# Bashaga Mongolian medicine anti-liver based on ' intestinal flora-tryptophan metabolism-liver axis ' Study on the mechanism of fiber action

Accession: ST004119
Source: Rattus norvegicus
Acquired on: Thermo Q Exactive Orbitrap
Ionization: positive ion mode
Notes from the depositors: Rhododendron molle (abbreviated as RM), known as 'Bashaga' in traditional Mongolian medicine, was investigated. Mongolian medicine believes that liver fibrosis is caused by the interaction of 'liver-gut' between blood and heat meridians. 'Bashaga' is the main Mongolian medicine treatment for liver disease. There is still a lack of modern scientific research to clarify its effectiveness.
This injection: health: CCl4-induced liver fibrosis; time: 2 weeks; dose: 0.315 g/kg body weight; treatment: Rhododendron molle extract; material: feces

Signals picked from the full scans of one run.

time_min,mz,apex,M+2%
2.03,236.8779,6.9e5,-
2.03,141.9528,6.6e5,-
2.03,144.9823,5.6e5,-
2.03,117.9800,4.8e5,-
2.03,183.9691,4.6e5,-
2.03,115.9797,4.2e5,-
2.03,329.8990,4.1e5,-
2.03,254.8883,3.4e5,-
2.03,218.8676,2.8e5,-
2.03,178.9598,2.7e5,-
2.03,147.9519,2.5e5,-
2.03,295.8705,2.4e5,-
2.03,235.8700,2.4e5,-
2.03,111.9848,2.3e5,-
2.03,201.9797,2.3e5,-
2.03,112.9562,2.3e5,-
2.03,119.9753,2.1e5,-
2.03,129.9588,2.0e5,-
2.07,201.9722,2.2e5,-
2.10,217.0682,3.9e5,-
2.14,209.0956,4.2e5,-
2.14,229.9746,3.0e5,-
2.14,129.1387,1.9e5,-
2.21,184.0717,1.9e6,-
2.21,136.9532,8.1e5,-
2.21,137.9642,5.7e5,-
2.21,133.9269,3.3e5,-
2.21,281.8754,3.2e5,-
2.21,106.0503,3.2e5,-
2.21,176.9846,3.1e5,-
2.21,242.8916,2.8e5,-
2.21,263.8652,2.2e5,-
2.21,202.9511,1.9e5,-
2.21,153.9561,1.9e5,-
2.24,251.0211,2.3e6,-
2.24,148.9771,2.2e6,-
2.24,142.9591,2.2e6,-
2.24,118.9429,2.2e6,-
2.24,140.9618,1.9e6,19
2.24,287.8886,1.8e6,-
2.24,145.9544,1.8e6,-
2.24,241.8837,1.4e6,-
2.24,163.9650,1.4e6,-
2.24,126.9721,1.2e6,-
2.24,107.9508,1.1e6,-
2.24,162.9688,1.0e6,-
2.24,223.9883,9.3e5,-
2.24,182.9619,9.3e5,-
2.24,125.9643,8.3e5,-
2.24,135.9455,8.3e5,-
2.24,114.9566,8.1e5,-
2.24,158.9722,7.4e5,-
2.24,218.0110,6.5e5,-
2.24,148.0605,6.4e5,-
2.24,247.9851,5.2e5,-
2.24,177.9797,4.9e5,-
2.24,253.8805,4.4e5,-
2.24,176.9720,4.3e5,-
2.24,125.9613,4.3e5,-
2.24,157.9900,3.9e5,-
2.24,142.9912,3.6e5,-
2.24,129.9791,3.4e5,-
2.24,116.9520,3.1e5,-
2.24,199.0165,3.1e5,-
2.24,151.9375,3.0e5,-
2.24,187.9640,3.0e5,-
2.24,231.8991,3.0e5,-
2.24,318.7920,2.8e5,-
2.24,363.7895,2.7e5,-
2.24,248.9009,2.6e5,-
2.24,163.9402,2.6e5,-
2.24,160.9642,2.6e5,-
2.24,172.0604,2.5e5,-
2.24,350.9456,2.4e5,-
2.24,274.9011,2.3e5,-
2.24,222.1335,2.3e5,-
2.24,171.9930,2.3e5,-
2.24,185.9848,2.2e5,-
2.24,285.8935,2.1e5,-
2.24,304.8914,2.0e5,-
2.24,225.8855,1.9e5,-
2.27,279.1593,3.9e5,-
2.31,130.0500,4.5e5,-
2.31,172.1080,3.9e5,-
2.31,205.0860,2.8e5,-
2.31,188.1030,2.1e5,-
2.31,116.9662,1.9e5,-
2.34,224.1393,3.9e5,-
2.34,115.0756,3.6e5,-
2.34,173.0785,3.1e5,-
2.34,274.0920,2.6e5,-
2.34,208.1179,2.4e5,-
2.34,130.0976,2.0e5,-
2.38,162.0761,9.9e5,-
2.38,316.1024,1.9e5,-
2.45,162.1125,1.8e6,-
2.45,173.0922,1.8e6,-
2.45,259.9851,1.0e6,-
2.45,262.9848,8.2e5,-
2.45,246.1084,8.2e5,-
2.45,191.0001,6.4e5,-
2.45,346.8781,6.1e5,-
2.45,204.0438,5.9e5,-
2.45,291.1548,5.0e5,-
2.45,282.9778,4.8e5,-
2.45,364.8886,4.7e5,-
2.45,254.1247,4.3e5,-
2.45,167.9947,4.1e5,-
2.45,199.1190,4.0e5,-
2.45,126.0916,4.0e5,-
2.45,213.0870,3.8e5,-
2.45,217.9746,3.1e5,-
2.45,202.1074,2.7e5,-
2.45,335.1811,2.7e5,-
2.45,217.1184,2.6e5,-
2.45,232.1294,2.5e5,-
2.45,129.0660,2.5e5,-
2.45,274.1872,2.4e5,-
2.45,321.1654,2.3e5,-
2.45,166.0499,2.3e5,-
2.45,179.9715,2.2e5,-
2.45,306.0269,2.1e5,-
2.45,128.9713,2.1e5,-
2.45,437.2128,2.0e5,-
2.48,231.1703,2.5e6,-
2.48,217.1547,1.9e6,-
2.48,219.1339,1.8e6,-
2.48,146.1539,1.8e6,-
2.48,189.1234,1.7e6,-
2.48,218.1387,1.7e6,-
2.48,130.0864,1.7e6,-
2.48,266.1597,1.5e6,-
2.48,154.0863,1.5e6,-
2.48,128.0708,1.5e6,-
2.48,144.1019,1.5e6,-
2.48,230.1135,1.3e6,-
2.48,217.1296,1.3e6,-
2.48,203.1026,1.2e6,-
2.48,204.1231,1.2e6,-
2.48,174.1125,1.2e6,-
2.48,233.1132,1.1e6,-
2.48,234.1335,9.8e5,-
2.48,188.0917,9.7e5,-
2.48,320.1450,9.7e5,-
2.48,209.0557,9.1e5,-
2.48,236.1492,8.9e5,-
2.48,147.1492,8.6e5,-
2.48,245.0768,8.2e5,-
2.48,154.0499,8.1e5,-
2.48,159.1129,8.0e5,-
2.48,262.1285,7.4e5,-
2.48,258.1083,7.3e5,-
2.48,201.1234,7.0e5,-
2.48,186.1125,6.9e5,-
2.48,112.0509,6.7e5,-
2.48,158.1177,6.7e5,-
2.48,157.0972,6.2e5,-
2.48,288.1441,6.2e5,-
2.48,280.1390,6.1e5,-
2.48,361.1716,6.1e5,-
2.48,260.1604,5.9e5,-
2.48,216.1231,5.7e5,-
2.48,216.2071,5.7e5,-
2.48,246.1446,5.5e5,-
2.48,150.0775,5.3e5,-
2.48,155.0452,5.0e5,-
2.48,248.1491,4.9e5,-
2.48,308.1270,4.7e5,-
2.48,389.1916,4.6e5,-
2.48,210.0760,4.5e5,-
2.48,137.0591,4.5e5,-
2.48,115.0505,4.3e5,-
2.48,315.1549,4.2e5,-
2.48,160.0968,4.1e5,-
2.48,176.0918,3.9e5,-
2.48,174.0761,3.9e5,-
2.48,276.1553,3.7e5,-
2.48,195.0765,3.5e5,-
2.48,204.0768,3.5e5,-
2.48,232.1180,3.3e5,-
2.48,250.1283,3.2e5,-
2.48,273.1442,3.2e5,-
2.48,256.1290,3.1e5,-
2.48,171.0764,2.9e5,-
2.48,314.0691,2.9e5,-
2.48,128.0820,2.8e5,-
2.48,270.1334,2.8e5,-
2.48,190.9637,2.8e5,-
2.48,322.1497,2.8e5,-
2.48,317.0064,2.7e5,-
2.48,261.1446,2.7e5,-
2.48,306.1542,2.6e5,-
2.48,130.1227,2.5e5,-
2.48,116.1073,2.4e5,-
2.48,241.1180,2.3e5,-
2.48,244.0927,2.3e5,-
2.48,148.0968,2.2e5,-
2.48,201.1598,2.2e5,-
2.48,192.1231,2.2e5,-
2.48,301.1504,2.1e5,-
2.52,278.9809,1.4e6,-
2.52,245.1494,1.1e6,-
2.52,192.1595,9.7e5,-
2.52,222.0873,5.3e5,-
2.52,307.1497,4.6e5,-
2.52,240.9905,3.5e5,-
2.52,353.2068,2.9e5,-
2.52,179.5203,2.6e5,-
2.52,220.9411,2.3e5,-
2.52,267.0585,2.1e5,-
2.55,230.9698,2.5e6,-
2.55,202.9749,2.4e6,-
2.55,207.9804,1.0e6,-
2.55,115.9643,7.0e5,-
2.55,253.9857,5.9e5,-
2.55,210.9639,5.1e5,-
2.55,241.1294,4.8e5,-
2.55,229.9620,4.6e5,-
2.55,263.1601,3.3e5,-
2.55,249.0063,2.3e5,-
2.55,182.9691,2.2e5,-
2.55,139.9822,2.0e5,-
2.59,264.8727,1.8e6,-
2.59,154.0611,1.8e6,-
2.59,140.9513,1.2e6,-
2.59,287.8887,1.2e6,-
2.59,142.9668,1.1e6,-
2.59,283.1400,1.0e6,-
2.59,141.9633,6.8e5,-
2.59,305.8992,6.4e5,-
2.59,312.8837,4.9e5,-
2.59,112.9671,3.7e5,-
2.59,330.8945,3.6e5,-
2.59,138.9954,3.4e5,-
2.59,308.8993,3.1e5,-
2.59,221.9623,2.9e5,-
2.59,126.9556,2.8e5,-
2.59,117.9599,2.8e5,-
2.59,159.9621,2.6e5,-
2.59,331.9153,2.2e5,-
2.59,226.9749,2.2e5,-
2.59,295.8707,2.1e5,-
2.59,113.9680,2.0e5,-
2.59,238.0821,2.0e5,-
2.59,203.9718,2.0e5,-
2.62,104.0533,2.4e6,-
2.62,109.0764,1.2e6,-
2.62,244.9855,9.9e5,-
2.62,277.1392,9.3e5,-
2.62,249.9830,3.9e5,-
2.62,199.9753,3.9e5,-
2.62,102.0554,3.5e5,-
2.62,172.9565,3.2e5,-
2.62,126.1027,2.8e5,-
2.62,140.0341,2.7e5,-
2.66,121.0399,1.2e6,-
2.66,131.9299,9.4e5,-
2.66,145.0608,4.7e5,-
2.66,118.1229,4.7e5,-
2.66,185.9485,3.2e5,-
2.66,156.9661,2.1e5,-
2.66,134.0448,2.0e5,-
2.69,186.9563,4.0e5,-
2.73,228.0978,7.0e5,-
2.73,144.1132,2.9e5,-
2.76,248.1241,2.5e6,-
2.76,230.1387,2.4e6,-
2.76,245.1858,2.4e6,-
2.76,188.0917,2.2e6,-
2.76,156.0656,2.2e6,-
2.76,227.1026,2.0e6,-
2.76,236.1127,1.8e6,-
2.76,112.0509,1.8e6,-
2.76,186.1125,1.7e6,-
2.76,171.1128,1.7e6,-
2.76,218.0846,1.7e6,-
2.76,188.1282,1.6e6,-
2.76,243.1340,1.6e6,-
2.76,226.1185,1.6e6,-
2.76,304.1501,1.6e6,-
2.76,331.1609,1.6e6,-
2.76,152.0706,1.5e6,-
2.76,250.1549,1.5e6,-
2.76,146.1176,1.5e6,-
2.76,144.1020,1.4e6,-
2.76,272.1240,1.4e6,-
2.76,169.0357,1.4e6,-
2.76,138.0429,1.4e6,-
2.76,223.1077,1.4e6,-
2.76,142.0612,1.3e6,-
2.76,248.1491,1.3e6,-
2.76,283.1288,1.3e6,-
2.76,190.1074,1.3e6,-
2.76,231.1338,1.2e6,-
2.76,110.0353,1.2e6,-
2.76,275.1600,1.1e6,-
2.76,329.1705,1.1e6,-
2.76,162.0761,1.1e6,-
2.76,215.1026,1.0e6,-
2.76,301.1504,1.0e6,-
2.76,140.1070,1.0e6,-
2.76,199.1078,1.0e6,-
2.76,174.0762,1.0e6,-
2.76,245.1132,9.6e5,-
2.76,202.1186,9.4e5,-
2.76,361.1712,9.1e5,-
2.76,289.1394,9.1e5,-
2.76,234.1335,8.9e5,-
2.76,200.1281,8.8e5,-
2.76,150.0775,8.6e5,-
2.76,123.0555,8.6e5,-
2.76,181.0972,8.1e5,-
2.76,259.9851,8.1e5,-
2.76,268.1292,7.7e5,-
2.76,114.0553,7.7e5,-
2.76,231.0975,7.6e5,-
2.76,302.1345,7.4e5,-
2.76,156.0768,7.3e5,-
2.76,303.1185,7.2e5,-
2.76,226.0709,7.1e5,-
2.76,158.1176,6.8e5,-
2.76,291.1378,6.7e5,-
2.76,246.1811,6.7e5,-
2.76,286.1287,6.4e5,-
2.76,320.1448,6.3e5,-
2.76,218.1024,6.1e5,-
2.76,282.1194,5.9e5,-
2.76,254.1135,5.8e5,-
2.76,201.0871,5.2e5,-
2.76,276.1443,5.2e5,-
2.76,288.1552,4.9e5,-
2.76,317.2182,4.7e5,-
2.76,330.1656,4.0e5,-
2.76,124.0759,3.9e5,-
2.76,278.1598,3.9e5,-
2.76,175.1190,3.3e5,-
2.76,122.0603,2.7e5,-
2.80,227.1389,2.5e6,-
2.80,167.1179,2.5e6,-
2.80,130.0500,2.4e6,-
2.80,119.0494,2.3e6,-
2.80,144.0656,2.3e6,-
2.80,245.1496,2.1e6,-
2.80,154.0247,2.1e6,-
2.80,172.1080,2.0e6,-
2.80,246.1447,1.9e6,-
2.80,172.1332,1.9e6,-
2.80,273.1443,1.9e6,-
2.80,274.1032,1.8e6,-
2.80,212.0917,1.7e6,-
2.80,244.1291,1.7e6,-
2.80,257.1494,1.7e6,-
2.80,213.1233,1.6e6,-
2.80,202.1438,1.6e6,-
2.80,245.1606,1.5e6,-
2.80,297.1444,1.5e6,-
2.80,262.1284,1.5e6,-
2.80,318.1657,1.4e6,-
2.80,216.1594,1.4e6,-
2.80,342.1658,1.4e6,-
2.80,218.1386,1.4e6,-
2.80,289.1504,1.4e6,-
2.80,274.1396,1.3e6,-
2.80,185.1649,1.2e6,-
2.80,126.0552,1.2e6,-
2.80,497.1976,1.2e6,-
2.80,242.1133,1.2e6,-
2.80,288.2028,1.2e6,-
2.80,286.1396,1.2e6,-
2.80,218.1134,1.1e6,-
2.80,268.1039,1.1e6,-
2.80,291.1549,1.1e6,-
2.80,201.1233,1.1e6,-
2.80,198.0762,1.1e6,-
2.80,298.1759,1.1e6,-
2.80,258.1448,9.7e5,-
2.80,186.1237,9.6e5,-
2.80,282.1335,9.5e5,-
2.80,259.1288,9.2e5,-
2.80,242.1023,9.2e5,-
2.80,175.1078,9.2e5,-
2.80,271.1289,8.9e5,-
2.80,190.0710,8.5e5,-
2.80,287.1237,8.3e5,-
2.80,275.1236,8.1e5,-
2.80,260.1493,8.0e5,-
2.80,259.1652,8.0e5,-
2.80,230.1499,7.8e5,-
2.80,240.0866,7.7e5,-
2.80,314.1708,7.6e5,-
2.80,287.1599,7.3e5,-
2.80,270.1335,7.3e5,-
2.80,300.1447,7.2e5,-
2.80,185.0922,7.2e5,-
2.80,256.1290,7.1e5,-
2.80,261.1808,7.1e5,-
2.80,371.1813,7.0e5,-
2.80,269.1605,7.0e5,-
2.80,300.1552,7.0e5,-
2.80,331.1974,6.9e5,-
